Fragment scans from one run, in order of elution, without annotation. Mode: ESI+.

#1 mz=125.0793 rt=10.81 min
78.0342; 607 | 84.0459; 821 | 106.0288; 999

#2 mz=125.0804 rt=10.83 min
92.9465; 203 | 96.0474; 255 | 116.9739; 315 | 125.0782; 999

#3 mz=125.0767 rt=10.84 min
80.0492; 184 | 106.0329; 121 | 115.9647; 117 | 125.0777; 999

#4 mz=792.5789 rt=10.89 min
119.0867; 20 | 125.0011; 35 | 146.9845; 36 | 184.0758; 999 | 185.0772; 35 | 186.0790; 37 | 651.5349; 159 | 652.5402; 75 | 653.5489; 42 | 729.4811; 41 | 730.4905; 43 | 788.5549; 42 | 788.6131; 57 | 789.5529; 78 | 789.6221; 40 | 790.5645; 69 | 792.5776; 161

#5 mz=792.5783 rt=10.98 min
86.0956; 28 | 125.0011; 46 | 146.9818; 76 | 184.0754; 999 | 185.0784; 83 | 605.4862; 28 | 651.5337; 146 | 652.5385; 60 | 653.5532; 45 | 654.5532; 22 | 729.4816; 38 | 730.4886; 39 | 731.4879; 29 | 788.5588; 80 | 788.6271; 41 | 789.5594; 109 | 789.6206; 55 | 790.5698; 85

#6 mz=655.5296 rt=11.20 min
147.1161; 39 | 159.1198; 37 | 165.1369; 24 | 179.1540; 23 | 189.1695; 31 | 245.2236; 23 | 289.1754; 40 | 307.2657; 27 | 309.2749; 44 | 346.2436; 30 | 348.2608; 25 | 405.2707; 24 | 431.1293; 31 | 503.4373; 22 | 533.4444; 22 | 617.5403; 76 | 618.5569; 93 | 619.5792; 36 | 652.4677; 29 | 653.4469; 59 | 653.5111; 90 | 655.5315; 999

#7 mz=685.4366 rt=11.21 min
81.0703; 14 | 175.1419; 18 | 180.9660; 16 | 184.0748; 39 | 313.2767; 31 | 328.0881; 19 | 398.8015; 14 | 439.2022; 15 | 440.2087; 46 | 479.3332; 16 | 489.4174; 17 | 554.3455; 14 | 573.5353; 21 | 574.5242; 15 | 609.4044; 26 | 665.4389; 15 | 665.4681; 17 | 681.5365; 26 | 682.5485; 82 | 683.4921; 57 | 683.5513; 73 | 685.4357; 999

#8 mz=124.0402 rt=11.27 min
122.0682; 52 | 124.0412; 999

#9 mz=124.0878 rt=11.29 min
83.0579; 28 | 124.0877; 999

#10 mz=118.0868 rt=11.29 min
99.1285; 92 | 118.0868; 999

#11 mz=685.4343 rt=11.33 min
124.1231; 13 | 135.1180; 13 | 157.1232; 12 | 175.1362; 32 | 184.0758; 41 | 215.1692; 12 | 275.2434; 11 | 299.2595; 32 | 307.2769; 14 | 313.2816; 25 | 339.2913; 12 | 350.2483; 12 | 394.2821; 12 | 398.7487; 11 | 608.3986; 13 | 664.4651; 23 | 666.4687; 22 | 681.5352; 24 | 682.5183; 23 | 682.5562; 25 | 683.5588; 80 | 685.4381; 999

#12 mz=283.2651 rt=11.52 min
84.0890; 696 | 89.0622; 757 | 97.1010; 847 | 107.8741; 908 | 109.1010; 636 | 112.1220; 787 | 153.1292; 938 | 164.1584; 575 | 193.1962; 999 | 213.1823; 484 | 219.2125; 787 | 235.0932; 878 | 247.2430; 575 | 256.2287; 424 | 264.0532; 575

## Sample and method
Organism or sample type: Mus musculus
Instrument: maXis
Study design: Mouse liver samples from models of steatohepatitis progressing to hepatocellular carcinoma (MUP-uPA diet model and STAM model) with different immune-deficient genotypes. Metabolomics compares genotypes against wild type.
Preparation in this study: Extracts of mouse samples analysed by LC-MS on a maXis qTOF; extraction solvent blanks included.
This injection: genotype: Cd8a knockout; model: MUP-uPA
Dataset: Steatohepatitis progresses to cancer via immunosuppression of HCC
